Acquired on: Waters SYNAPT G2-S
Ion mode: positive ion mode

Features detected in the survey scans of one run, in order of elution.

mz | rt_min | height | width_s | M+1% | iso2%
475.190 | 6.74 | 1.1e3 | 21 | - | -
386.288 | 6.80 | 2.3e3 | 21 | - | -
393.222 | 6.80 | 1.7e3 | 49 | - | -
375.212 | 6.80 | 1.6e3 | 24 | - | -
377.228 | 6.80 | 1.5e3 | 21 | - | -
263.163 | 6.80 | 1.4e3 | 61 | - | -
335.183 | 6.80 | 1.3e3 | 24 | - | -
539.279 | 6.80 | 1.2e3 | 41 | - | -
261.184 | 6.80 | 1.1e3 | 24 | - | -
379.244 | 6.80 | 1.1e3 | 25 | - | -
395.204 | 6.80 | 1.0e3 | 37 | - | -
203.106 | 6.80 | 9.9e2 | 20 | - | -
351.214 | 6.80 | 9.0e2 | 66 | - | -
333.167 | 6.80 | 8.9e2 | 53 | - | -
277.216 | 6.80 | 6.4e2 | 29 | - | -
323.182 | 6.89 | 2.3e3 | 29 | - | -
347.182 | 6.89 | 1.8e3 | 21 | - | -
281.174 | 6.89 | 1.8e3 | 25 | - | -
309.166 | 6.89 | 1.7e3 | 66 | - | -
321.167 | 6.89 | 1.6e3 | 83 | - | -
391.208 | 6.89 | 1.5e3 | 29 | - | -
463.190 | 6.89 | 1.4e3 | 41 | - | -
521.268 | 6.89 | 1.3e3 | 46 | - | -
365.192 | 6.89 | 1.2e3 | 29 | - | -
271.169 | 6.89 | 1.2e3 | 29 | - | -
303.195 | 6.89 | 1.1e3 | 41 | - | -
414.268 | 6.89 | 9.2e2 | 54 | - | -
149.133 | 6.95 | 2.2e3 | 24 | - | -
233.154 | 6.95 | 9.1e2 | 29 | - | -
337.199 | 6.95 | 7.4e2 | 29 | - | -
185.132 | 7.03 | 2.4e3 | 58 | - | -
203.179 | 7.03 | 2.2e3 | 40 | - | -
140.068 | 7.03 | 2.0e3 | 111 | - | -
305.174 | 7.03 | 1.6e3 | 63 | - | -
449.139 | 7.03 | 8.5e2 | 25 | - | -
207.137 | 7.03 | 8.3e2 | 29 | - | -
495.216 | 7.03 | 7.6e2 | 45 | - | -
265.142 | 7.03 | 6.1e2 | 20 | - | -
163.148 | 7.08 | 1.7e3 | 41 | - | -
523.285 | 7.08 | 7.8e2 | 33 | - | -
291.194 | 7.08 | 6.3e2 | 20 | - | -
267.170 | 7.17 | 1.4e3 | 33 | - | -
371.164 | 7.17 | 1.1e3 | 28 | - | -
467.222 | 7.22 | 9.7e2 | 32 | - | -
308.207 | 7.22 | 9.0e2 | 25 | - | -
493.240 | 7.22 | 4.6e2 | 25 | - | -
249.146 | 7.22 | 4.1e2 | 25 | - | -
368.278 | 7.28 | 1.5e3 | 20 | - | -
309.204 | 7.28 | 4.9e2 | 20 | - | -
495.256 | 7.36 | 1.3e3 | 16 | - | -
315.194 | 7.36 | 4.1e2 | 40 | - | -
249.184 | 7.42 | 1.3e3 | 61 | - | -
165.091 | 7.42 | 1.1e3 | 16 | - | -
102.954 | 7.42 | 4.9e2 | 141 | - | -
275.161 | 7.42 | 4.6e2 | 28 | - | -
305.172 | 7.50 | 7.9e2 | 16 | - | -
287.162 | 7.50 | 4.0e2 | 25 | - | -
288.920 | 7.50 | 3.5e2 | 48 | - | -
537.302 | 7.56 | 1.3e3 | 28 | - | -
405.224 | 7.56 | 8.5e2 | 12 | - | -
221.151 | 7.56 | 7.3e2 | 28 | - | -
441.186 | 7.56 | 6.1e2 | 16 | - | -
531.256 | 7.56 | 4.4e2 | 20 | - | -
149.024 | 7.56 | 4.0e2 | 28 | - | -
119.957 | 7.56 | 2.6e2 | 43 | - | -
450.254 | 7.56 | 2.5e2 | 33 | - | -
464.281 | 7.63 | 5.5e2 | 28 | - | -
156.890 | 7.63 | 2.4e2 | 36 | - | -
317.136 | 7.69 | 9.7e2 | 12 | - | -
329.173 | 7.69 | 8.3e2 | 15 | - | -
343.187 | 7.69 | 6.7e2 | 31 | - | -
339.250 | 7.69 | 5.2e2 | 12 | - | -
277.177 | 7.69 | 5.0e2 | 43 | - | -
100.013 | 7.69 | 2.7e2 | 31 | - | -
279.192 | 7.69 | 2.4e2 | 20 | - | -
157.082 | 7.69 | 1.9e2 | 28 | - | -
116.972 | 7.75 | 6.0e2 | 20 | - | -
101.964 | 7.75 | 3.5e2 | 84 | - | -
575.280 | 7.75 | 3.3e2 | 15 | - | -
146.979 | 7.75 | 3.1e2 | 31 | - | -
220.935 | 7.75 | 2.1e2 | 28 | - | -
227.126 | 7.75 | 2.0e2 | 25 | - | -
293.172 | 7.83 | 9.1e2 | 20 | - | -
329.229 | 7.83 | 7.6e2 | 13 | - | -
104.954 | 7.83 | 2.4e2 | 40 | - | -
221.161 | 7.83 | 2.0e2 | 56 | - | -
149.132 | 7.89 | 2.0e2 | 56 | - | -
305.153 | 7.89 | 1.9e2 | 31 | - | -
258.279 | 7.97 | 1.4e3 | 21 | - | -
235.167 | 7.97 | 5.4e2 | 51 | - | -
150.103 | 7.97 | 2.8e2 | 33 | - | -
301.179 | 7.97 | 1.9e2 | 23 | - | -
345.203 | 8.02 | 1.9e3 | 16 | - | -
381.258 | 8.02 | 6.4e2 | 33 | - | -
245.151 | 8.02 | 6.3e2 | 24 | - | -
112.967 | 8.02 | 4.7e2 | 113 | - | -
280.095 | 8.02 | 4.3e2 | 40 | - | -
303.192 | 8.02 | 4.3e2 | 56 | - | -
351.213 | 8.10 | 1.0e3 | 31 | - | -
253.141 | 8.10 | 3.9e2 | 43 | - | -
